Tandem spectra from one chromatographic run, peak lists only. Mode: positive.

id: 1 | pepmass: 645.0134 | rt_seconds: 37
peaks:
#1 221.944:0.535
#2 255.267:0.535
#3 287.952:0.465
#4 344.181:0.500
#5 463.997:0.483
#6 468.903:0.483
#7 477.826:0.517
#8 488.909:0.517
#9 492.470:0.551
#10 497.095:0.500
#11 547.950:0.431
#12 549.955:0.465
#13 555.149:0.586
#14 645.013:1.000

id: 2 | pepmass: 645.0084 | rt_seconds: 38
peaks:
#1 237.091:0.235
#2 248.868:0.235
#3 291.051:0.193
#4 301.021:0.210
#5 311.949:0.227
#6 368.039:0.302
#7 430.485:0.302
#8 443.914:0.202
#9 449.918:0.277
#10 459.238:0.202
#11 535.043:0.235
#12 552.099:0.218
#13 600.829:0.218
#14 645.011:1.000

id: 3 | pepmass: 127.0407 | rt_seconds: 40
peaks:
#1 81.032:0.080
#2 84.960:0.274
#3 85.049:0.086
#4 102.970:0.151
#5 108.986:0.080
#6 109.038:0.054
#7 114.044:0.069
#8 116.972:0.069
#9 120.982:0.134
#10 127.038:1.000

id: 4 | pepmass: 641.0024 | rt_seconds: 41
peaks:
#1 185.951:0.605
#2 270.040:0.816
#3 328.819:1.000
#4 333.869:0.631
#5 412.028:0.789
#6 453.012:0.868
#7 479.458:0.684
#8 489.880:0.658
#9 505.038:0.737
#10 546.393:0.605
#11 567.616:0.605
#12 568.770:0.684
#13 621.626:0.842
#14 639.317:0.658

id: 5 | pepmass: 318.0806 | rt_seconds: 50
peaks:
#1 150.062:0.193
#2 172.044:0.184
#3 189.968:0.163
#4 218.014:0.193
#5 254.045:0.359
#6 272.047:1.000
#7 277.058:0.138
#8 290.058:0.466
#9 293.023:0.365
#10 295.065:0.963
#11 296.063:0.285
#12 297.047:0.138
#13 311.040:0.178
#14 313.074:0.337

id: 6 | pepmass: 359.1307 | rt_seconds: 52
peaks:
#1 83.085:1.000
#2 84.090:0.123
#3 85.088:0.070
#4 149.060:0.065
#5 171.951:0.065
#6 175.009:0.075
#7 180.067:0.226
#8 181.071:0.078
#9 233.940:0.065
#10 250.087:0.073
#11 269.930:0.065
#12 292.013:0.090
#13 320.011:0.073
#14 350.061:0.093

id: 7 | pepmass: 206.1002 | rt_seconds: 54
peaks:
#1 118.064:0.042
#2 132.079:0.045
#3 144.081:0.056
#4 146.060:0.458
#5 147.063:0.035
#6 159.091:0.109
#7 170.063:0.075
#8 188.071:1.000
#9 189.076:0.072
#10 206.103:0.025

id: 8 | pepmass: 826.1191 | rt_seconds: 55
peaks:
#1 118.062:0.048
#2 188.070:0.208
#3 205.097:0.332
#4 206.103:0.157
#5 393.970:0.043
#6 457.986:0.045
#7 558.018:0.048
#8 617.750:0.048
#9 621.891:0.062
#10 621.939:0.056
#11 622.025:1.000
#12 623.041:0.091
#13 644.014:0.138
#14 645.010:0.044

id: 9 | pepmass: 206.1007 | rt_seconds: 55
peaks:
#1 118.064:0.083
#2 132.079:0.052
#3 142.063:0.034
#4 143.073:0.082
#5 144.080:0.136
#6 146.059:0.381
#7 147.064:0.026
#8 159.091:0.082
#9 170.062:0.053
#10 188.071:1.000
#11 189.075:0.193

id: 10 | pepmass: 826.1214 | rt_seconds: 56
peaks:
#1 188.071:0.258
#2 205.099:0.262
#3 461.957:0.039
#4 547.617:0.038
#5 569.538:0.038
#6 617.170:0.054
#7 621.853:0.041
#8 621.970:0.068
#9 622.027:1.000
#10 623.023:0.135
#11 644.000:0.121
#12 645.006:0.047
#13 672.399:0.038
#14 704.042:0.038

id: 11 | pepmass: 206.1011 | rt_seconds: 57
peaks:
#1 118.065:0.083
#2 132.080:0.036
#3 143.072:0.034
#4 144.080:0.084
#5 146.060:0.296
#6 147.063:0.055
#7 159.091:0.069
#8 170.061:0.043
#9 188.070:1.000
#10 189.075:0.160
#11 206.100:0.024

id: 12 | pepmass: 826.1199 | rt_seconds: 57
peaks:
#1 146.059:0.157
#2 188.070:0.376
#3 205.098:0.340
#4 206.099:0.083
#5 246.916:0.154
#6 331.984:0.077
#7 351.963:0.063
#8 441.481:0.063
#9 477.996:0.086
#10 478.969:0.075
#11 558.012:0.100
#12 621.961:0.123
#13 622.029:1.000
#14 623.021:0.269

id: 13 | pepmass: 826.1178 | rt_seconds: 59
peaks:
#1 188.070:0.207
#2 205.098:0.384
#3 206.101:0.117
#4 274.129:0.071
#5 309.967:0.090
#6 331.951:0.065
#7 336.935:0.061
#8 430.877:0.063
#9 477.988:0.146
#10 483.925:0.073
#11 492.712:0.061
#12 558.007:0.067
#13 622.031:1.000
#14 623.032:0.136

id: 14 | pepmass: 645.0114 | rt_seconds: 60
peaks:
#1 124.101:0.372
#2 209.977:0.320
#3 229.203:0.308
#4 342.852:0.346
#5 405.004:0.359
#6 427.006:0.308
#7 427.796:0.500
#8 439.990:0.333
#9 486.459:0.308
#10 574.057:0.359
#11 590.952:0.410
#12 623.025:0.359
#13 643.040:0.410
#14 645.008:1.000

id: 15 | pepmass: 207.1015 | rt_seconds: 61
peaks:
#1 118.071:0.119
#2 119.071:0.108
#3 145.048:0.065
#4 147.062:0.198
#5 148.066:0.081
#6 156.969:0.059
#7 160.097:0.162
#8 181.039:0.061
#9 182.078:0.059
#10 187.013:0.077
#11 189.074:1.000
#12 190.077:0.113
#13 191.067:0.061
#14 195.059:0.074

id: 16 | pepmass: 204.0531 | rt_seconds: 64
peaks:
#1 97.086:0.043
#2 118.065:0.114
#3 126.059:0.047
#4 132.074:0.045
#5 134.994:0.047
#6 139.013:0.045
#7 142.063:0.060
#8 144.079:0.103
#9 146.061:0.722
#10 147.064:0.060
#11 158.004:0.047
#12 162.044:0.062
#13 188.070:1.000
#14 197.997:0.064

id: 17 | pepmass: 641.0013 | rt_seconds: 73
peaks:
#1 285.064:0.506
#2 309.950:0.395
#3 388.013:0.383
#4 395.101:0.346
#5 403.359:0.395
#6 455.980:0.407
#7 462.022:0.494
#8 468.088:0.346
#9 538.527:0.444
#10 547.012:0.395
#11 547.811:0.494
#12 564.703:0.444
#13 602.026:1.000
#14 641.004:0.432

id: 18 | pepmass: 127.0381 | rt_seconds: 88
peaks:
#1 81.032:0.071
#2 82.060:0.085
#3 84.959:0.708
#4 93.023:0.102
#5 102.969:0.068
#6 114.025:0.071
#7 120.973:0.122
#8 127.038:1.000

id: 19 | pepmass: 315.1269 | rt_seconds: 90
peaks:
#1 77.035:0.080
#2 105.035:0.097
#3 149.061:1.000
#4 150.064:0.076
#5 168.954:0.080
#6 203.030:0.090
#7 229.151:0.062
#8 245.037:0.073
#9 263.167:0.080
#10 265.080:0.090
#11 268.931:0.097
#12 277.214:0.097
#13 281.085:0.073
#14 294.965:0.104

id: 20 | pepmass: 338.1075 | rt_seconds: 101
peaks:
#1 147.044:0.233
#2 198.996:0.262
#3 201.906:0.340
#4 204.029:0.214
#5 222.062:0.272
#6 230.915:0.272
#7 263.029:0.320
#8 264.088:0.214
#9 277.095:0.243
#10 313.034:0.233
#11 313.201:0.359
#12 314.929:0.214
#13 315.892:0.243
#14 338.105:1.000

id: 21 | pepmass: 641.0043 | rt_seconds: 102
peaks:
#1 230.078:0.292
#2 324.010:0.323
#3 360.022:0.302
#4 368.836:0.229
#5 423.466:0.240
#6 432.854:0.250
#7 488.415:0.365
#8 492.472:0.323
#9 503.431:0.271
#10 514.914:0.260
#11 521.997:0.260
#12 587.018:0.396
#13 602.020:0.240
#14 641.011:1.000

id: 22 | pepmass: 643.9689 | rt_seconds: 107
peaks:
#1 174.982:0.261
#2 319.919:0.288
#3 434.068:0.243
#4 472.461:0.252
#5 490.887:0.288
#6 521.828:0.270
#7 524.885:0.270
#8 562.499:0.315
#9 570.606:0.243
#10 572.147:0.252
#11 599.962:0.252
#12 606.051:0.252
#13 618.459:0.306
#14 640.999:1.000

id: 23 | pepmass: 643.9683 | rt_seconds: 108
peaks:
#1 97.028:0.482
#2 164.896:0.554
#3 309.007:0.536
#4 318.982:0.625
#5 323.996:0.482
#6 339.176:0.464
#7 466.323:0.768
#8 521.692:0.500
#9 533.292:0.518
#10 578.938:0.518
#11 589.343:0.500
#12 602.027:1.000
#13 641.009:0.643
#14 641.505:0.590

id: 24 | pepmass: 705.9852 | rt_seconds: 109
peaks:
#1 84.912:0.116
#2 205.031:0.083
#3 248.987:0.086
#4 359.941:0.110
#5 434.915:0.073
#6 458.978:0.083
#7 476.745:0.076
#8 480.310:0.080
#9 567.146:0.098
#10 612.017:0.073
#11 622.023:0.171
#12 644.015:1.000
#13 645.010:0.095
#14 705.980:0.159

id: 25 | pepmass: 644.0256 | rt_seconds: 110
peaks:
#1 216.887:0.466
#2 229.068:0.343
#3 355.871:0.356
#4 369.919:0.370
#5 421.094:0.384
#6 447.523:0.384
#7 458.410:0.356
#8 458.878:0.343
#9 476.343:0.466
#10 492.996:0.384
#11 529.654:0.452
#12 543.213:0.397
#13 602.021:1.000
#14 641.007:0.521

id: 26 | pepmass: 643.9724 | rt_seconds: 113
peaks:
#1 171.013:0.264
#2 227.959:0.200
#3 230.981:0.200
#4 246.089:0.229
#5 276.046:0.171
#6 288.722:0.179
#7 339.058:0.186
#8 379.881:0.186
#9 407.833:0.207
#10 539.994:0.179
#11 582.586:0.179
#12 586.825:0.171
#13 602.039:0.186
#14 641.002:1.000

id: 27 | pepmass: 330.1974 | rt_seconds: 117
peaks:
#1 86.094:0.815
#2 105.032:0.336
#3 126.055:0.395
#4 149.061:0.538
#5 156.079:0.319
#6 158.001:0.269
#7 176.980:0.277
#8 183.149:1.000
#9 184.149:0.496
#10 211.136:0.630
#11 225.129:0.529
#12 274.157:0.924
#13 294.174:0.336
#14 306.140:0.412

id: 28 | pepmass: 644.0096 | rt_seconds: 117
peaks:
#1 258.982:0.038
#2 310.992:0.036
#3 348.899:0.047
#4 473.394:0.050
#5 492.739:0.039
#6 536.137:0.038
#7 550.641:0.044
#8 556.315:0.038
#9 556.407:0.039
#10 582.019:0.056
#11 589.438:0.042
#12 602.039:0.109
#13 603.014:0.063
#14 644.015:1.000

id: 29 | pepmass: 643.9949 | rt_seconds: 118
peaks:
#1 83.020:0.252
#2 166.009:0.311
#3 257.052:0.252
#4 288.930:0.233
#5 359.095:0.311
#6 379.693:0.495
#7 557.026:0.243
#8 569.953:0.252
#9 577.188:0.262
#10 588.000:0.379
#11 601.970:0.243
#12 602.022:1.000
#13 622.032:0.514
#14 640.998:0.437

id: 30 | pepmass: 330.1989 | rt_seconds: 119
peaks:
#1 86.095:1.000
#2 149.058:0.340
#3 156.075:0.912
#4 157.083:0.476
#5 183.146:0.599
#6 202.992:0.224
#7 207.241:0.224
#8 211.031:0.272
#9 211.146:0.320
#10 225.103:0.211
#11 227.882:0.299
#12 274.151:0.299
#13 312.195:0.354
#14 330.199:0.667

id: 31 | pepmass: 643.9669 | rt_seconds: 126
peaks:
#1 186.087:0.220
#2 231.109:0.269
#3 455.981:0.269
#4 469.850:0.176
#5 496.352:0.165
#6 546.948:0.187
#7 582.023:0.165
#8 589.418:0.214
#9 602.040:0.192
#10 603.060:0.159
#11 641.007:0.412
#12 641.058:0.203
#13 641.524:0.291
#14 643.968:1.000

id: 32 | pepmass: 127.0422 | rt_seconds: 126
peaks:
#1 82.065:0.086
#2 84.960:0.509
#3 100.076:0.056
#4 109.062:0.078
#5 112.974:0.046
#6 115.029:0.051
#7 127.040:1.000

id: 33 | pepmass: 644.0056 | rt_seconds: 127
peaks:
#1 171.001:0.047
#2 234.907:0.103
#3 255.059:0.047
#4 328.006:0.056
#5 405.886:0.045
#6 421.110:0.047
#7 438.050:0.047
#8 492.009:0.062
#9 566.134:0.066
#10 595.319:0.047
#11 602.005:0.056
#12 622.033:0.056
#13 640.914:0.051
#14 644.013:1.000

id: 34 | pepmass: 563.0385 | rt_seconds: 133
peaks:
#1 116.029:0.077
#2 238.002:0.101
#3 271.035:0.185
#4 290.013:0.082
#5 293.016:1.000
#6 294.020:0.344
#7 294.999:0.127
#8 310.160:0.089
#9 323.051:0.077
#10 345.387:0.082
#11 364.014:0.091
#12 372.206:0.103
#13 518.923:0.077
#14 548.022:0.077

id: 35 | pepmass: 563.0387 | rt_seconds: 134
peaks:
#1 75.043:0.043
#2 95.874:0.041
#3 140.003:0.043
#4 255.000:0.037
#5 271.032:0.115
#6 280.029:0.041
#7 292.974:0.089
#8 293.013:1.000
#9 294.008:0.126
#10 295.013:0.058
#11 311.028:0.082
#12 476.020:0.043
#13 525.936:0.038
#14 531.512:0.057

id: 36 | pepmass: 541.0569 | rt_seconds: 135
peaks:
#1 116.025:0.048
#2 154.036:0.048
#3 156.013:0.282
#4 157.017:0.043
#5 237.107:0.045
#6 269.134:0.046
#7 271.033:1.000
#8 271.148:0.045
#9 272.034:0.063
#10 273.031:0.178
#11 345.005:0.050
#12 364.109:0.050
#13 474.523:0.045
#14 537.727:0.048

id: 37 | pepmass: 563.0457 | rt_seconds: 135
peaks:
#1 106.037:0.070
#2 181.001:0.073
#3 246.102:0.073
#4 262.990:0.075
#5 272.016:0.103
#6 292.962:0.096
#7 293.017:1.000
#8 295.002:0.139
#9 312.041:0.082
#10 447.722:0.085
#11 459.968:0.068
#12 476.998:0.075
#13 486.821:0.077
#14 498.999:0.077

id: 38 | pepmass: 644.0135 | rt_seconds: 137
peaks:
#1 206.051:0.062
#2 277.119:0.077
#3 334.323:0.066
#4 477.493:0.072
#5 583.993:0.064
#6 602.035:0.081
#7 612.953:0.064
#8 621.757:0.102
#9 622.034:0.074
#10 640.992:0.164
#11 641.034:0.081
#12 641.265:0.091
#13 641.511:0.074
#14 644.008:1.000

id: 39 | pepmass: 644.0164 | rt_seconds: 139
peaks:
#1 173.092:0.075
#2 267.951:0.072
#3 276.031:0.072
#4 327.057:0.087
#5 414.038:0.102
#6 486.961:0.096
#7 495.675:0.081
#8 553.601:0.081
#9 559.997:0.078
#10 561.114:0.102
#11 564.023:0.072
#12 641.514:0.099
#13 641.766:0.084
#14 644.010:1.000

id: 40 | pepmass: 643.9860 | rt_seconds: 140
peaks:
#1 276.090:0.745
#2 350.893:0.458
#3 356.992:0.491
#4 389.042:0.475
#5 413.772:0.610
#6 468.152:0.508
#7 489.192:0.440
#8 489.557:0.576
#9 522.044:0.491
#10 549.975:0.610
#11 579.610:0.440
#12 588.134:0.644
#13 602.025:1.000
#14 641.001:0.983

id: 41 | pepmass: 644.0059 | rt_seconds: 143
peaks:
#1 97.025:0.038
#2 115.959:0.042
#3 168.065:0.038
#4 256.321:0.047
#5 308.963:0.037
#6 475.766:0.035
#7 496.898:0.034
#8 506.860:0.034
#9 541.554:0.053
#10 543.482:0.037
#11 602.024:0.049
#12 636.559:0.037
#13 641.010:0.102
#14 644.008:1.000

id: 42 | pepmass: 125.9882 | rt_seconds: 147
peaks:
#1 84.042:0.063
#2 84.960:1.000
#3 102.956:0.049

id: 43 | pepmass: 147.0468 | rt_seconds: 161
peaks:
#1 97.007:0.053
#2 97.969:0.106
#3 119.049:0.195
#4 120.053:0.070
#5 124.011:0.073
#6 142.030:0.136
#7 147.044:1.000

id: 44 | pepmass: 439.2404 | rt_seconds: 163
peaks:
#1 119.047:0.296
#2 147.041:0.997
#3 148.045:0.202
#4 204.103:0.397
#5 206.119:1.000
#6 207.118:0.141
#7 224.084:0.148
#8 250.087:0.131
#9 277.193:0.286
#10 294.217:0.320
#11 295.221:0.135
#12 350.141:0.444
#13 421.228:0.175
#14 439.245:0.397

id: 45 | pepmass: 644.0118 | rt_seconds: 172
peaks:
#1 95.085:0.058
#2 245.077:0.062
#3 325.119:0.060
#4 368.023:0.066
#5 378.010:0.070
#6 404.755:0.066
#7 430.002:0.087
#8 534.082:0.076
#9 601.934:0.066
#10 602.016:0.196
#11 610.842:0.068
#12 619.069:0.081
#13 641.004:0.120
#14 644.018:1.000

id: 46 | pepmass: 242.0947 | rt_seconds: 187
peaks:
#1 74.929:0.071
#2 98.060:0.053
#3 113.062:0.092
#4 135.038:0.079
#5 137.057:0.226
#6 143.040:0.068
#7 154.030:0.082
#8 155.102:0.063
#9 171.024:0.074
#10 182.997:0.053
#11 184.085:0.055
#12 197.009:0.168
#13 221.098:0.089
#14 242.096:1.000

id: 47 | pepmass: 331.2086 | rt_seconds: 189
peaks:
#1 149.057:0.070
#2 151.097:0.078
#3 202.040:0.111
#4 220.924:0.100
#5 231.945:0.084
#6 249.003:0.064
#7 260.968:0.067
#8 265.093:0.114
#9 271.901:0.070
#10 295.211:0.072
#11 307.164:0.072
#12 313.102:0.067
#13 329.193:0.081
#14 331.211:1.000

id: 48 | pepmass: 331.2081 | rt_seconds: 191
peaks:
#1 135.003:0.121
#2 147.075:0.091
#3 168.038:0.081
#4 187.083:0.094
#5 202.878:0.097
#6 231.020:0.094
#7 236.931:0.091
#8 252.972:0.091
#9 258.972:0.084
#10 266.928:0.081
#11 284.073:0.081
#12 287.119:0.107
#13 329.184:0.087
#14 331.208:1.000

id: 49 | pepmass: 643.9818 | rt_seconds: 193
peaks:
#1 217.015:0.681
#2 253.142:0.638
#3 254.923:0.638
#4 274.918:0.808
#5 287.190:0.702
#6 412.663:0.660
#7 422.650:0.978
#8 468.762:0.660
#9 511.866:0.830
#10 532.953:0.702
#11 622.038:0.702
#12 640.999:0.787
#13 641.200:0.681
#14 641.524:1.000

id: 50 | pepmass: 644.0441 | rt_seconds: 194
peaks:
#1 308.987:0.349
#2 333.145:0.313
#3 376.951:0.567
#4 397.089:0.422
#5 415.995:0.349
#6 417.991:0.542
#7 428.147:0.337
#8 503.387:0.313
#9 563.079:0.313
#10 576.040:0.325
#11 586.023:0.398
#12 602.018:1.000
#13 640.989:0.313
#14 642.101:0.325

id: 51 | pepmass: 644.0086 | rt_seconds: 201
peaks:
#1 246.165:0.094
#2 308.862:0.079
#3 337.102:0.103
#4 357.339:0.091
#5 400.797:0.079
#6 459.289:0.077
#7 467.132:0.082
#8 472.720:0.091
#9 522.000:0.075
#10 537.322:0.087
#11 537.729:0.079
#12 602.030:0.084
#13 641.508:0.178
#14 644.008:1.000

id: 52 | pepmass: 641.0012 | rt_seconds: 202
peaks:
#1 187.077:1.000
#2 279.138:0.857
#3 407.336:0.667
#4 417.159:0.738
#5 460.939:0.762
#6 539.551:0.762
#7 540.013:0.785
#8 546.531:0.857
#9 551.517:0.667
#10 573.546:0.738
#11 582.022:0.643
#12 601.929:0.881
#13 602.041:0.690
#14 618.915:0.714

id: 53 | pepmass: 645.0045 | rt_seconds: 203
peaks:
#1 305.138:0.480
#2 317.158:0.480
#3 323.082:0.440
#4 356.913:0.480
#5 379.360:0.507
#6 387.845:0.466
#7 468.994:0.533
#8 487.188:0.427
#9 508.737:0.453
#10 573.417:0.453
#11 592.227:0.613
#12 622.037:0.466
#13 635.926:0.440
#14 645.013:1.000

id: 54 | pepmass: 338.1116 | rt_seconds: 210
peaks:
#1 160.097:0.385
#2 160.992:0.369
#3 162.999:0.431
#4 239.145:0.615
#5 249.102:0.400
#6 284.015:0.415
#7 285.996:0.385
#8 292.897:0.462
#9 310.019:0.415
#10 314.692:0.646
#11 317.975:0.446
#12 322.250:0.462
#13 331.219:0.707
#14 338.114:1.000

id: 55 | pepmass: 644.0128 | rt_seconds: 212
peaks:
#1 121.993:0.049
#2 165.080:0.052
#3 247.070:0.049
#4 459.988:0.063
#5 503.354:0.074
#6 552.455:0.077
#7 555.897:0.060
#8 587.954:0.062
#9 598.244:0.052
#10 601.870:0.056
#11 602.019:0.103
#12 622.015:0.054
#13 640.977:0.054
#14 644.013:1.000

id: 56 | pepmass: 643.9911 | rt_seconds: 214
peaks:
#1 197.896:0.695
#2 241.025:0.674
#3 312.913:1.000
#4 338.065:0.695
#5 345.185:0.630
#6 393.283:0.739
#7 408.343:0.630
#8 415.314:0.609
#9 449.509:0.630
#10 475.166:0.652
#11 507.549:0.869
#12 524.884:0.826
#13 641.309:0.956
#14 641.356:0.630

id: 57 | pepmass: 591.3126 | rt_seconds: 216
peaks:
#1 187.101:0.065
#2 225.139:0.090
#3 233.123:0.092
#4 257.037:0.081
#5 343.165:1.000
#6 344.171:0.214
#7 344.967:0.077
#8 369.715:0.081
#9 466.233:0.069
#10 478.207:0.067
#11 503.057:0.067
#12 522.509:0.067
#13 589.295:0.108
#14 591.316:0.505

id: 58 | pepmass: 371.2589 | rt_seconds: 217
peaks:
#1 143.086:0.188
#2 145.098:0.226
#3 183.122:0.180
#4 213.169:0.226
#5 247.938:0.260
#6 323.113:0.172
#7 334.022:0.180
#8 338.001:0.184
#9 349.004:0.293
#10 350.015:0.234
#11 353.240:0.393
#12 358.011:0.314
#13 360.003:0.188
#14 371.262:1.000

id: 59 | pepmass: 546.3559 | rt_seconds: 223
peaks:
#1 156.077:0.292
#2 189.024:0.106
#3 240.062:0.152
#4 262.085:0.134
#5 318.942:0.109
#6 337.249:0.149
#7 379.011:0.140
#8 381.836:0.103
#9 451.259:0.100
#10 480.943:0.125
#11 481.448:0.115
#12 488.495:0.134
#13 503.166:0.106
#14 546.359:1.000

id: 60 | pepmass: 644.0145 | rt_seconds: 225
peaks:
#1 164.074:0.057
#2 265.081:0.059
#3 278.946:0.080
#4 323.126:0.069
#5 373.921:0.071
#6 453.882:0.075
#7 520.233:0.059
#8 523.034:0.065
#9 552.117:0.109
#10 576.969:0.098
#11 583.016:0.082
#12 611.769:0.065
#13 617.959:0.069
#14 644.010:1.000

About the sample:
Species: Homo sapiens
Mass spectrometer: impact
This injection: extract: ethanol-water (9:1); clinical group: healthy; material: feces; method: C18 reverse phase, ESI positive, Maxis Impact HD; time: day 0
Study: Malawi Legume Study
